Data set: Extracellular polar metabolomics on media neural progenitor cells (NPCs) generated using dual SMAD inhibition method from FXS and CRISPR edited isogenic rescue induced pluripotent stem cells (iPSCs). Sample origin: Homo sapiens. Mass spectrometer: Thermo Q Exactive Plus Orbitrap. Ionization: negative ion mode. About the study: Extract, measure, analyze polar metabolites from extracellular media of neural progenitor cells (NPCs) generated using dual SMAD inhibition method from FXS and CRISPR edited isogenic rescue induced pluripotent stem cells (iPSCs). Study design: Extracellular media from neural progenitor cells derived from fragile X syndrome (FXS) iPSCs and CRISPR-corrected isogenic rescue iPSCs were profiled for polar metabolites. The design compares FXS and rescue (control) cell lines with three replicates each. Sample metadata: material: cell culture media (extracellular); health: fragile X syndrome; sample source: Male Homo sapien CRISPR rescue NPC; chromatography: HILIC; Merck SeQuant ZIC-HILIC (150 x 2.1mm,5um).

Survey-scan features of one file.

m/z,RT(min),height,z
220.107,4.40,1.4e5,-
126.027,4.40,9.1e4,-
254.080,4.40,7.6e4,-
281.108,4.40,7.2e4,-
84.019,4.40,6.7e4,-
470.047,4.43,2.9e5,1
146.081,4.43,2.5e5,-
197.083,4.43,6.7e4,-
106.980,4.45,6.1e5,-
392.069,4.45,6.0e5,1
437.215,4.45,2.7e5,1
322.077,4.45,9.8e4,-
155.070,4.45,7.1e4,-
170.081,4.45,6.7e4,-
452.036,4.46,8.6e4,-
254.016,4.48,2.0e5,-
240.085,4.48,1.4e5,-
108.995,4.48,5.9e4,-
281.099,4.50,5.9e4,-
243.081,4.52,2.2e5,-
117.055,4.52,5.8e4,-
194.939,4.55,1.8e5,-
236.093,4.55,8.5e4,-
139.039,4.55,7.1e4,-
150.055,4.55,6.2e4,-
97.003,4.57,1.2e5,-
187.081,4.57,8.7e4,-
108.032,4.57,8.4e4,-
153.066,4.57,8.1e4,-
126.030,4.57,7.9e4,-
134.972,4.57,7.9e4,-
127.039,4.57,7.5e4,-
167.045,4.57,7.2e4,-
187.073,4.57,6.8e4,-
139.014,4.57,6.7e4,-
135.038,4.57,6.6e4,-
122.054,4.57,6.5e4,-
162.959,4.57,6.1e4,-
231.100,4.57,5.9e4,-
73.016,4.57,5.8e4,-
